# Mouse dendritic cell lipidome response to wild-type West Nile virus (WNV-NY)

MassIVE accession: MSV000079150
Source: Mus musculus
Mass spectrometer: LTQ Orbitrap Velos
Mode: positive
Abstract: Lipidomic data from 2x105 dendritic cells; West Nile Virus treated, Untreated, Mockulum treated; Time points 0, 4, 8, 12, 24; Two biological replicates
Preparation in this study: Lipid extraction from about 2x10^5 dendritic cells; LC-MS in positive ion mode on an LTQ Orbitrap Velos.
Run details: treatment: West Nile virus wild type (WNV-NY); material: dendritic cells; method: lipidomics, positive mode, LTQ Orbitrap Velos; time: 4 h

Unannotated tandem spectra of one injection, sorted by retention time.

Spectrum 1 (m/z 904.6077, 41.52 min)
621.513|100.00 867.726|18.20 483.429|10.31 620.617|10.19 887.595|9.63 707.425|7.97 605.760|7.60 820.250|6.59 599.394|6.57 311.160|5.60

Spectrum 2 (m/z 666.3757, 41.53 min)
621.317|100.00 509.191|38.92 565.254|15.97 335.181|12.18 279.118|8.75 271.209|6.69 453.128|6.58 433.159|4.86 223.054|3.76

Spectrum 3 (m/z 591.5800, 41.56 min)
573.489|100.00 308.322|85.66 307.310|85.60 574.456|46.35 306.314|23.57 284.300|19.70 531.481|17.05 535.355|14.89 282.276|9.92 556.466|9.09

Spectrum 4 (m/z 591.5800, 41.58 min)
573.524|100.00 308.263|94.66 306.351|30.68 574.428|28.42 284.334|24.54 449.388|20.00 450.480|19.39 519.444|18.26 535.353|15.12 531.188|15.05

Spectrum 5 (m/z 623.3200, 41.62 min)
623.324|100.00 434.162|19.42 435.165|10.50 433.159|10.05 147.118|2.46 245.000|2.05 378.098|2.03 377.096|1.89 148.122|1.39 296.116|1.21

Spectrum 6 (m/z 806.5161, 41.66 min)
806.515|100.00 370.178|17.69 588.347|13.82 184.075|9.31 152.008|4.44 219.176|3.76 241.159|3.13

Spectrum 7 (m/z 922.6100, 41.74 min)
639.349|100.00 638.387|50.39 637.428|21.74 905.570|15.00 743.270|11.77 900.511|8.90 623.585|7.34 904.416|7.13 583.547|7.04 527.286|5.56

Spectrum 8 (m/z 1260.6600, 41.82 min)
950.795|100.00 1224.786|21.90 1242.974|19.97 822.469|17.27 921.521|13.78 777.467|12.33 994.611|10.28 599.709|7.59 1090.972|6.32 1243.964|4.43

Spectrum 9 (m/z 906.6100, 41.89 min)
623.522|100.00 624.490|11.88 781.371|8.34 848.331|8.11 607.697|6.17 626.469|6.10 821.647|5.86 503.185|5.82 843.483|5.36 904.092|4.76

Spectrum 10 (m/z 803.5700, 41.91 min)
219.113|100.00 220.090|99.56 786.541|54.10 785.798|25.10 221.210|18.48 730.565|16.43 729.359|10.42 561.049|7.00 203.126|6.81 784.281|5.94

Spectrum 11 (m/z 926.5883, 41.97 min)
643.542|100.00 642.677|24.16 806.544|18.12 908.342|16.96 708.409|15.21 697.668|14.36 375.796|14.09 660.953|13.18 883.110|12.96 841.630|12.15

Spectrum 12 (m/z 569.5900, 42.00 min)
285.344|100.00 286.337|55.32 284.331|53.61

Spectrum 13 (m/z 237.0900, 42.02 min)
195.038|100.00 116.969|69.73 134.980|11.91 152.991|3.17

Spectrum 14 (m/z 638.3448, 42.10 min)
582.251|100.00 526.189|30.62 581.248|14.76 525.186|11.55 393.091|11.50 394.093|9.80 337.027|5.66 338.031|4.08 470.129|3.18

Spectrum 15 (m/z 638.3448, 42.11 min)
582.275|100.00 621.334|34.77 581.332|20.72 583.241|4.31 629.343|3.90 526.208|3.41

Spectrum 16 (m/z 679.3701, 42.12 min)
661.547|100.00 662.590|97.56 184.124|60.04 497.452|58.99 643.439|53.11 423.062|41.30 601.453|39.96 468.774|32.25 578.326|31.81 436.310|31.64

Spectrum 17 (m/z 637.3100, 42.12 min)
581.249|100.00 637.311|50.15 525.186|20.59 393.091|6.81

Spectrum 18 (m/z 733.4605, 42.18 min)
184.020|100.00 716.499|59.86 715.447|30.62 604.309|29.83 698.462|20.46 677.273|18.42 185.105|17.68 450.299|13.35 649.105|8.48 660.435|7.29

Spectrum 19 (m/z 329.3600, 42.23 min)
98.985|100.00 195.038|22.40 99.027|22.16 174.994|20.45 268.266|14.11 176.991|10.46 329.359|10.20 311.277|3.67 268.953|3.36 253.000|3.27

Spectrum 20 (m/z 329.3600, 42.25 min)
252.989|100.00 251.056|47.58 311.298|26.05 268.327|17.54 175.071|17.04 273.237|10.60 177.016|8.14 99.052|7.73 312.359|4.68 253.973|3.48

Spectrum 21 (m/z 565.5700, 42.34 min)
509.232|100.00 282.285|67.09 284.292|47.07 335.159|15.83 271.302|9.05 453.146|6.30 241.140|5.09 510.180|4.24 279.174|3.67 215.096|3.51

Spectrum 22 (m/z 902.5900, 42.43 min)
603.577|100.00 311.359|25.71 885.700|23.58 884.605|19.63 602.403|9.30 867.252|8.31 886.362|6.86 605.651|6.40 892.891|6.11 604.708|6.04

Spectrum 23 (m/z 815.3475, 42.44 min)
311.298|100.00 184.075|60.60 195.038|51.86 117.056|40.41 312.300|19.91 116.969|15.61 133.087|4.30 161.082|4.12 530.243|3.31 179.005|3.24

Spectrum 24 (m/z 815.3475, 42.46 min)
194.930|100.00 311.264|73.78 312.290|21.55 797.636|21.14 798.657|8.78 630.668|6.06 770.630|5.92 184.085|5.15 759.479|4.29 612.349|3.33

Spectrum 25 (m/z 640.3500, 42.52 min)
584.257|100.00 583.254|27.22 388.202|13.45 434.160|12.36 433.157|11.91 528.191|8.98 133.089|5.91 363.860|5.85 404.327|5.62 534.241|5.19

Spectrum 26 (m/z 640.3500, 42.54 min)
584.287|100.00 623.436|72.66 583.448|30.52 433.229|16.75 434.254|16.33 622.739|15.11 282.329|11.51 621.874|7.35 359.242|6.40 387.256|5.50

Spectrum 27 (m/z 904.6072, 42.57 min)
621.269|100.00 772.545|16.76 887.858|15.37 622.022|10.46 342.211|8.28 348.113|7.86 762.596|7.42 397.281|6.37 537.637|6.17 633.815|5.88

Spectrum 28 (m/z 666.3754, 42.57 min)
621.317|100.00 509.190|41.72 565.254|14.98 335.180|10.89 279.117|10.77 453.127|8.67 271.208|7.62 433.159|6.15 223.054|4.84 215.145|3.47

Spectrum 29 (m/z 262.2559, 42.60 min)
244.289|100.00 245.273|69.73 220.066|41.19 249.080|17.86 109.130|17.04 192.178|15.69 181.117|11.66 157.013|10.45 230.214|9.80 133.156|9.66

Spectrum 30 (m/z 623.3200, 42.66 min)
623.324|100.00 434.162|21.12 433.159|10.92 435.164|10.36 147.118|2.61 378.099|2.20 377.096|2.15 245.000|1.86 148.122|1.77 296.116|1.22

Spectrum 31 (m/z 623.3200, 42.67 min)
434.171|100.00 433.183|63.36 567.310|30.16 566.295|27.23 435.152|26.93 510.249|20.32 417.183|13.48 378.106|13.22 377.091|12.03 511.206|11.79

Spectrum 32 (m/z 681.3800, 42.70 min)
311.389|100.00 622.369|68.26 636.496|54.10 621.637|29.30 398.270|22.88 625.460|20.74 397.424|16.94 663.648|15.33 643.907|14.11 635.849|10.19

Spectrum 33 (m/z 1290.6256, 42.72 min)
686.353|100.00 685.296|80.96 669.158|24.65 1254.748|22.69 683.586|12.88 637.450|12.04 726.799|8.46 670.220|7.23 1047.651|6.03 654.230|4.76

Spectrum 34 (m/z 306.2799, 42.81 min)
179.090|100.00 289.215|79.71 151.102|45.39 150.192|37.78 288.138|36.63 200.954|36.01 235.217|35.53 287.264|33.40 109.009|31.53 250.182|31.25

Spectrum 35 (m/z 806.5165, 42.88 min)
806.516|100.00 370.178|19.95 588.347|14.42 184.075|7.17 152.008|5.54 219.177|4.41 241.159|3.91

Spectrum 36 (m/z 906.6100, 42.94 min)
623.568|100.00 663.006|42.31 889.548|36.99 549.453|30.98 607.825|29.86 888.286|26.15 717.286|25.95 622.549|24.54 635.702|21.80 881.967|20.54

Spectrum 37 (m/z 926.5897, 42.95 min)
909.237|100.00 643.562|90.24 672.456|79.96 790.959|57.60 473.936|56.53 772.128|45.09 617.458|41.50 863.236|41.40 627.466|39.85 715.392|38.14

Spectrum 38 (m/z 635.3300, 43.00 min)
579.270|100.00 523.207|87.16 219.177|57.86 635.333|45.58 467.144|24.10 271.209|22.61 335.181|18.64 163.114|16.21 279.118|15.05 241.198|13.94

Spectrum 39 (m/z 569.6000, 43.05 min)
285.300|100.00 286.275|54.83 284.263|50.54 513.292|8.22 551.519|3.62

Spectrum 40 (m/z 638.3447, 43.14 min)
582.305|100.00 621.310|57.86 581.332|13.92 627.347|3.83

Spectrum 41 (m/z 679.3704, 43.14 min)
621.415|100.00 662.400|80.66 423.776|51.81 497.561|51.58 661.432|49.68 623.300|49.58 581.347|48.56 461.370|44.50 654.031|40.35 659.553|36.57

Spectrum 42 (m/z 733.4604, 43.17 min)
716.499|100.00 604.317|73.44 698.544|53.17 184.062|42.31 660.359|25.12 715.500|16.91 675.307|11.79 697.941|10.45 398.130|8.35 659.661|8.34

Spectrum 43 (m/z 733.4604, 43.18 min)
716.561|100.00 604.312|89.70 698.453|79.49 184.030|63.33 660.421|54.54 715.748|37.26 642.562|8.91 191.180|8.18 424.395|6.98 677.343|5.88

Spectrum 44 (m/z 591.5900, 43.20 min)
310.284|100.00 282.226|62.21 573.508|5.21 265.272|4.60 574.542|4.08

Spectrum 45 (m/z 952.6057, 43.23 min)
934.669|100.00 825.267|86.77 669.333|54.64 408.434|42.31 615.516|41.04 888.743|36.60 943.382|33.81 687.485|32.76 914.121|29.57 721.401|25.42

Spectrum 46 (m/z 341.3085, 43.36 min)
285.270|100.00 267.238|50.63 97.070|32.30 95.092|27.22 123.087|23.39 109.090|23.01 323.331|22.97 111.098|21.50 81.115|20.61 137.058|18.13

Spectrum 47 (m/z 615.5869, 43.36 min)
133.088|100.00 183.151|91.65 200.126|50.79 482.860|48.69 182.805|48.59 559.519|47.85 269.339|46.79 295.158|46.42 185.146|45.87 594.281|45.68

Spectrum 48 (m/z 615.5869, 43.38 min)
607.105|100.00 597.486|51.53 598.317|46.90 557.440|24.97 559.376|22.40 334.013|14.91 481.095|12.81 374.299|12.56 334.897|10.23 341.385|10.16

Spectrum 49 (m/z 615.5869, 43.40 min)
607.293|100.00 597.615|58.74 559.500|53.44 598.505|38.88 355.776|13.84 543.456|11.91 557.579|11.28 360.437|10.41 480.823|10.22 564.668|9.64

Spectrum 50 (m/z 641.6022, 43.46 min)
624.454|100.00 585.349|91.61 623.530|67.34 267.282|49.15 435.247|38.33 452.224|32.51 385.329|29.72 584.381|24.21 586.281|21.23 582.477|20.07

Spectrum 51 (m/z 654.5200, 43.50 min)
637.429|100.00 311.242|32.89 598.255|10.06 599.271|4.35

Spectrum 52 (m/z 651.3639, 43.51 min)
651.364|100.00 595.302|94.53 353.191|88.04 539.238|18.44 165.033|11.47 297.129|8.31 241.065|5.61 243.117|2.90

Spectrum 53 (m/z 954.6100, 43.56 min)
644.577|100.00 748.350|90.88 892.135|67.46 913.310|64.33 570.509|60.23 923.076|57.81 848.523|52.05 909.667|51.77 937.774|51.54 554.175|50.31

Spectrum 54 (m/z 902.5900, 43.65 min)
603.641|100.00 884.542|25.73 885.371|20.73 605.583|18.53 602.195|9.27 621.459|8.98 592.609|8.40 478.153|8.01 311.307|6.65 369.152|6.40

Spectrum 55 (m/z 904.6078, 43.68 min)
887.770|100.00 605.623|14.99 635.413|13.67 562.066|10.24 895.550|9.95 385.433|8.28 874.436|7.15 799.950|5.54 603.544|5.25 781.768|5.21

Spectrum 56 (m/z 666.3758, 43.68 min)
621.317|100.00 509.190|42.65 565.254|14.65 335.180|10.46 279.117|10.22 453.128|8.43 271.208|7.64 433.158|6.46 223.054|4.44 215.146|3.03

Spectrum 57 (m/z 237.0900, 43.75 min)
195.038|100.00 116.969|70.12 237.086|16.05 134.980|11.78 152.991|3.15

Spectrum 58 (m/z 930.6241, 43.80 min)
621.363|100.00 907.638|15.82 565.205|12.83 883.807|9.55 913.578|8.31 816.651|7.75 351.741|4.79 758.322|4.67 586.611|3.96

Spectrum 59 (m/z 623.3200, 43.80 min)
623.324|100.00 434.162|26.25 433.159|14.43 435.165|13.40 147.118|4.39 245.000|4.00 378.098|3.46 377.095|2.88 148.122|2.59 296.116|1.60

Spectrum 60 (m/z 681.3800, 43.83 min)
622.447|100.00 636.506|53.47 621.438|36.38 310.244|23.84 311.249|16.96 635.434|15.14 663.427|14.81 637.728|12.54 475.319|10.74 609.849|9.64
